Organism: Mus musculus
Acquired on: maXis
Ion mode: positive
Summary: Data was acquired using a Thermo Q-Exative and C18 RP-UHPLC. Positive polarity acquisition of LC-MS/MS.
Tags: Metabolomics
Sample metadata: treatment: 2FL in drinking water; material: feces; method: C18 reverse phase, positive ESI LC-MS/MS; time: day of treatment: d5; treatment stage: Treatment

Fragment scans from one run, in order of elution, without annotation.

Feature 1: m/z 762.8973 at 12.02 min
| m/z | norm. int. |
| :--- | :--- |
| 760.8816 | 38 |
| 760.5441 | 42 |
| 760.2216 | 100 |
| 759.8836 | 54 |
| 759.5621 | 59 |
| 641.9531 | 33 |
| 583.4139 | 29 |
| 554.8924 | 39 |
| 496.3443 | 28 |
| 438.8065 | 30 |
| 438.3007 | 53 |
| 409.7842 | 38 |
| 380.2590 | 46 |
| 157.1094 | 27 |

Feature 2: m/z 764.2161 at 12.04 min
| m/z | norm. int. |
| :--- | :--- |
| 764.2172 | 100 |
| 745.2008 | 6 |
| 744.8693 | 7 |
| 621.4383 | 5 |
| 563.3917 | 6 |
| 525.3694 | 12 |
| 496.3452 | 5 |
| 438.7989 | 6 |
| 438.2992 | 7 |
| 409.2799 | 6 |
| 389.2625 | 5 |
| 331.2169 | 4 |
| 186.1302 | 7 |
| 157.1082 | 6 |

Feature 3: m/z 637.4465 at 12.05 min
| m/z | norm. int. |
| :--- | :--- |
| 637.4521 | 100 |
| 633.7437 | 15 |
| 603.4120 | 15 |
| 554.9521 | 15 |
| 554.3783 | 17 |
| 468.3108 | 19 |
| 467.3261 | 24 |
| 409.2809 | 21 |
| 400.2733 | 15 |
| 380.7620 | 15 |
| 344.2395 | 18 |
| 321.1668 | 14 |
| 313.2100 | 28 |
| 89.0622 | 19 |

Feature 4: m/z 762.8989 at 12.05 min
| m/z | norm. int. |
| :--- | :--- |
| 759.8891 | 68 |
| 583.4070 | 67 |
| 563.3937 | 55 |
| 554.8938 | 52 |
| 554.3930 | 83 |
| 525.8630 | 65 |
| 496.3458 | 85 |
| 467.8205 | 53 |
| 467.3237 | 52 |
| 438.8001 | 71 |
| 438.2998 | 88 |
| 409.2813 | 100 |
| 389.2659 | 52 |
| 380.2547 | 71 |

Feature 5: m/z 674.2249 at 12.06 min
| m/z | norm. int. |
| :--- | :--- |
| 674.2277 | 100 |
| 671.7106 | 20 |
| 670.7249 | 30 |
| 670.4747 | 18 |
| 659.7211 | 32 |
| 627.4517 | 20 |
| 612.4604 | 18 |
| 533.8251 | 18 |
| 504.8198 | 18 |
| 439.8382 | 18 |
| 427.1662 | 20 |
| 417.2763 | 21 |
| 395.9424 | 19 |
| 223.1387 | 20 |

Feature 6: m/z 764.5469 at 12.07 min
| m/z | norm. int. |
| :--- | :--- |
| 764.5475 | 100 |
| 745.5447 | 4 |
| 745.1996 | 3 |
| 737.5200 | 3 |
| 554.8826 | 3 |
| 554.3821 | 6 |
| 496.8450 | 3 |
| 496.3395 | 4 |
| 467.3168 | 4 |
| 438.3005 | 3 |
| 409.2759 | 4 |
| 389.2584 | 3 |
| 380.2578 | 3 |
| 244.1716 | 3 |

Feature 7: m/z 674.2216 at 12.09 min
| m/z | norm. int. |
| :--- | :--- |
| 674.2211 | 100 |
| 670.9734 | 17 |
| 637.7132 | 15 |
| 577.3843 | 21 |
| 475.3213 | 17 |
| 453.3002 | 22 |
| 440.2824 | 14 |
| 438.2990 | 19 |
| 431.0087 | 15 |
| 373.2439 | 23 |
| 343.0851 | 14 |
| 202.1301 | 15 |
| 158.9676 | 17 |
| 158.0997 | 16 |

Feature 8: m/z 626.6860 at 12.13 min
| m/z | norm. int. |
| :--- | :--- |
| 626.6868 | 100 |
| 624.3986 | 32 |
| 623.3922 | 31 |
| 570.7195 | 19 |
| 549.0167 | 20 |
| 525.3743 | 17 |
| 415.6858 | 18 |
| 388.7533 | 27 |
| 387.2614 | 17 |
| 347.1802 | 21 |
| 232.1169 | 20 |
| 189.0202 | 18 |
| 164.0867 | 20 |
| 89.0592 | 20 |

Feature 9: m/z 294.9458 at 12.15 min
| m/z | norm. int. |
| :--- | :--- |
| 186.9705 | 9 |
| 176.9818 | 9 |
| 159.0858 | 10 |
| 156.9915 | 10 |
| 137.9723 | 11 |
| 135.9763 | 9 |
| 133.9787 | 9 |
| 121.9590 | 11 |
| 119.9597 | 10 |
| 118.9664 | 11 |
| 117.9627 | 82 |
| 116.9694 | 13 |
| 115.9671 | 100 |
| 90.9775 | 22 |

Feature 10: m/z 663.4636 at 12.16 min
| m/z | norm. int. |
| :--- | :--- |
| 663.4604 | 100 |
| 660.7103 | 15 |
| 627.4339 | 21 |
| 606.9146 | 16 |
| 570.3968 | 14 |
| 569.8893 | 23 |
| 540.3655 | 24 |
| 491.3292 | 20 |
| 461.3011 | 18 |
| 419.2645 | 15 |
| 410.2724 | 16 |
| 395.2518 | 15 |
| 205.1085 | 14 |
| 97.0798 | 15 |

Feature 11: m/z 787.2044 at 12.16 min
| m/z | norm. int. |
| :--- | :--- |
| 784.8856 | 10 |
| 766.5609 | 11 |
| 766.1955 | 13 |
| 765.5464 | 21 |
| 765.2125 | 54 |
| 764.8746 | 78 |
| 764.6399 | 13 |
| 764.5458 | 100 |
| 764.3041 | 25 |
| 764.2081 | 71 |
| 745.1934 | 18 |
| 744.8624 | 18 |
| 611.2206 | 10 |
| 489.3307 | 11 |

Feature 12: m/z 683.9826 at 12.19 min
| m/z | norm. int. |
| :--- | :--- |
| 682.4732 | 37 |
| 681.2278 | 52 |
| 680.9924 | 100 |
| 680.7414 | 37 |
| 679.4821 | 38 |
| 589.4022 | 34 |
| 547.8812 | 47 |
| 534.3503 | 36 |
| 473.6579 | 33 |
| 441.9562 | 33 |
| 409.2738 | 40 |
| 403.2761 | 33 |
| 233.1810 | 63 |
| 195.1213 | 36 |

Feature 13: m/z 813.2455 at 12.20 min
| m/z | norm. int. |
| :--- | :--- |
| 813.2477 | 100 |
| 811.5840 | 11 |
| 765.2776 | 17 |
| 765.2178 | 20 |
| 764.8828 | 70 |
| 764.7796 | 12 |
| 764.5490 | 88 |
| 764.3288 | 11 |
| 764.2101 | 39 |
| 663.4489 | 11 |
| 584.4092 | 13 |
| 511.3425 | 13 |
| 502.3510 | 12 |
| 438.2954 | 11 |

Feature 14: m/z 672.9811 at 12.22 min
| m/z | norm. int. |
| :--- | :--- |
| 670.4641 | 100 |
| 648.4697 | 49 |
| 570.3871 | 47 |
| 554.3853 | 54 |
| 533.8692 | 55 |
| 497.8342 | 55 |
| 497.3406 | 54 |
| 489.3383 | 63 |
| 483.3240 | 48 |
| 403.2690 | 51 |
| 380.2753 | 41 |
| 173.1055 | 42 |
| 163.0036 | 56 |
| 158.9708 | 41 |

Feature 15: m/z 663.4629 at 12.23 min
| m/z | norm. int. |
| :--- | :--- |
| 663.4645 | 100 |
| 661.4655 | 15 |
| 620.4325 | 17 |
| 606.4299 | 15 |
| 582.4120 | 12 |
| 533.3505 | 13 |
| 529.2265 | 11 |
| 525.3742 | 21 |
| 518.3688 | 16 |
| 467.3279 | 12 |
| 446.2979 | 14 |
| 433.3362 | 13 |
| 395.2611 | 15 |
| 354.2215 | 13 |

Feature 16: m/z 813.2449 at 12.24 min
| m/z | norm. int. |
| :--- | :--- |
| 813.2441 | 100 |
| 789.8875 | 6 |
| 769.0356 | 7 |
| 766.2451 | 11 |
| 765.5610 | 7 |
| 765.2088 | 15 |
| 764.8862 | 21 |
| 764.5440 | 37 |
| 764.2073 | 10 |
| 535.3569 | 9 |
| 273.1981 | 9 |
| 233.1973 | 6 |
| 157.1133 | 7 |
| 99.0844 | 8 |

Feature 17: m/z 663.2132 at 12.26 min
| m/z | norm. int. |
| :--- | :--- |
| 663.2136 | 100 |
| 661.4062 | 8 |
| 645.4479 | 7 |
| 612.4081 | 7 |
| 605.4453 | 7 |
| 533.3738 | 7 |
| 525.3590 | 12 |
| 496.3445 | 11 |
| 491.3297 | 9 |
| 490.0527 | 7 |
| 489.3752 | 7 |
| 467.3217 | 9 |
| 453.9732 | 8 |
| 381.2373 | 9 |

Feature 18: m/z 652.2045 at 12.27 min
| m/z | norm. int. |
| :--- | :--- |
| 652.2061 | 100 |
| 623.4380 | 14 |
| 603.4284 | 13 |
| 555.8723 | 13 |
| 512.6686 | 13 |
| 444.8198 | 15 |
| 437.2922 | 15 |
| 410.2715 | 13 |
| 380.2618 | 20 |
| 304.0699 | 13 |
| 300.1756 | 13 |
| 293.0371 | 13 |
| 257.1616 | 13 |
| 157.1088 | 16 |

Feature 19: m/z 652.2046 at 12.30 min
| m/z | norm. int. |
| :--- | :--- |
| 652.2087 | 100 |
| 650.2158 | 13 |
| 649.6735 | 13 |
| 648.3871 | 14 |
| 640.4287 | 12 |
| 610.0682 | 14 |
| 569.3815 | 19 |
| 540.3716 | 13 |
| 446.8133 | 13 |
| 431.8186 | 12 |
| 431.2930 | 14 |
| 420.2871 | 12 |
| 351.2285 | 17 |
| 158.0945 | 16 |

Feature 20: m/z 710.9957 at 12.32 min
| m/z | norm. int. |
| :--- | :--- |
| 710.9960 | 100 |
| 674.2133 | 26 |
| 673.9654 | 44 |
| 620.4136 | 27 |
| 548.8829 | 27 |
| 533.8795 | 29 |
| 511.3414 | 28 |
| 453.3040 | 39 |
| 373.2499 | 57 |
| 362.9087 | 26 |
| 327.2331 | 42 |
| 322.1919 | 40 |
| 215.1507 | 29 |
| 89.0650 | 29 |

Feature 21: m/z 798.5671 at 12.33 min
| m/z | norm. int. |
| :--- | :--- |
| 798.5651 | 100 |
| 795.5695 | 14 |
| 778.8947 | 10 |
| 739.3244 | 11 |
| 611.9160 | 9 |
| 518.8488 | 14 |
| 467.3063 | 10 |
| 461.3091 | 12 |
| 393.7717 | 9 |
| 371.2523 | 8 |
| 335.2208 | 9 |
| 255.0616 | 11 |
| 252.9642 | 9 |
| 198.9991 | 8 |

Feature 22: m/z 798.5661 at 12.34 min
| m/z | norm. int. |
| :--- | :--- |
| 798.5681 | 100 |
| 576.8960 | 7 |
| 525.3555 | 8 |
| 496.3465 | 12 |
| 489.3275 | 10 |
| 467.3144 | 7 |
| 460.3157 | 6 |
| 438.3040 | 6 |
| 402.2604 | 7 |
| 294.9464 | 9 |
| 280.0213 | 6 |
| 226.9635 | 5 |
| 158.9693 | 7 |
| 117.1037 | 6 |

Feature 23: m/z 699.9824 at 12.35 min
| m/z | norm. int. |
| :--- | :--- |
| 699.9846 | 100 |
| 687.1427 | 17 |
| 677.7945 | 17 |
| 663.4741 | 24 |
| 652.4832 | 17 |
| 541.3670 | 27 |
| 494.6573 | 21 |
| 470.6725 | 19 |
| 417.2722 | 21 |
| 405.2650 | 21 |
| 373.2378 | 26 |
| 356.9831 | 18 |
| 158.9666 | 18 |
| 146.0931 | 19 |

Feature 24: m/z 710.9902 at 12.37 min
| m/z | norm. int. |
| :--- | :--- |
| 710.9946 | 100 |
| 707.0077 | 20 |
| 677.7367 | 17 |
| 662.9595 | 20 |
| 584.9257 | 17 |
| 563.3859 | 24 |
| 542.6993 | 18 |
| 484.9772 | 18 |
| 446.2914 | 18 |
| 403.2592 | 28 |
| 373.2432 | 27 |
| 347.2437 | 19 |
| 315.1856 | 17 |
| 298.9876 | 18 |

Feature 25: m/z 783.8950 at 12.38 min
| m/z | norm. int. |
| :--- | :--- |
| 783.8925 | 100 |
| 767.8138 | 7 |
| 765.1994 | 10 |
| 764.8785 | 9 |
| 764.5415 | 16 |
| 764.2118 | 16 |
| 748.2084 | 8 |
| 525.3563 | 12 |
| 483.2275 | 8 |
| 468.3371 | 9 |
| 467.3179 | 9 |
| 373.2372 | 7 |
| 342.2241 | 10 |
| 331.2161 | 9 |

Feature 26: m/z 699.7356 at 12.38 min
| m/z | norm. int. |
| :--- | :--- |
| 699.7358 | 100 |
| 696.2234 | 24 |
| 684.9691 | 38 |
| 663.9598 | 28 |
| 562.3954 | 21 |
| 545.1705 | 21 |
| 511.8302 | 28 |
| 511.3491 | 22 |
| 490.3198 | 23 |
| 411.9485 | 25 |
| 397.1025 | 25 |
| 359.2260 | 26 |
| 329.2466 | 25 |
| 309.6898 | 26 |

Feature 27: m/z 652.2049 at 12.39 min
| m/z | norm. int. |
| :--- | :--- |
| 652.2046 | 100 |
| 648.6589 | 7 |
| 648.4766 | 7 |
| 612.2488 | 7 |
| 540.8722 | 9 |
| 526.8514 | 7 |
| 498.4263 | 7 |
| 497.9959 | 7 |
| 467.3120 | 10 |
| 446.8038 | 12 |
| 417.2593 | 7 |
| 319.8687 | 8 |
| 117.0928 | 6 |
| 108.0874 | 8 |

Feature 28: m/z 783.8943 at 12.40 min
| m/z | norm. int. |
| :--- | :--- |
| 783.8905 | 100 |
| 764.5531 | 4 |
| 747.7518 | 4 |
| 737.5169 | 5 |
| 700.2629 | 4 |
| 613.4301 | 6 |
| 554.3777 | 5 |
| 525.8676 | 5 |
| 505.3479 | 5 |
| 496.8521 | 5 |
| 471.5131 | 4 |
| 447.3069 | 4 |
| 342.2342 | 7 |
| 186.1277 | 7 |

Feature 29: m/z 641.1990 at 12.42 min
| m/z | norm. int. |
| :--- | :--- |
| 641.1946 | 100 |
| 639.4243 | 24 |
| 638.4100 | 29 |
| 621.5963 | 24 |
| 604.0814 | 25 |
| 463.2944 | 23 |
| 419.0848 | 21 |
| 388.2474 | 22 |
| 327.2386 | 36 |
| 322.2234 | 23 |
| 255.0651 | 20 |
| 233.0474 | 21 |
| 183.0709 | 22 |
| 158.9720 | 29 |

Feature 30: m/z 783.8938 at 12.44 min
| m/z | norm. int. |
| :--- | :--- |
| 783.8907 | 100 |
| 737.5202 | 4 |
| 641.4448 | 5 |
| 583.4037 | 4 |
| 505.3543 | 3 |
| 497.3511 | 5 |
| 496.8454 | 6 |
| 496.3371 | 5 |
| 468.3336 | 4 |
| 409.7795 | 4 |
| 409.2805 | 7 |
| 380.2523 | 4 |
| 373.2449 | 5 |
| 371.2470 | 5 |
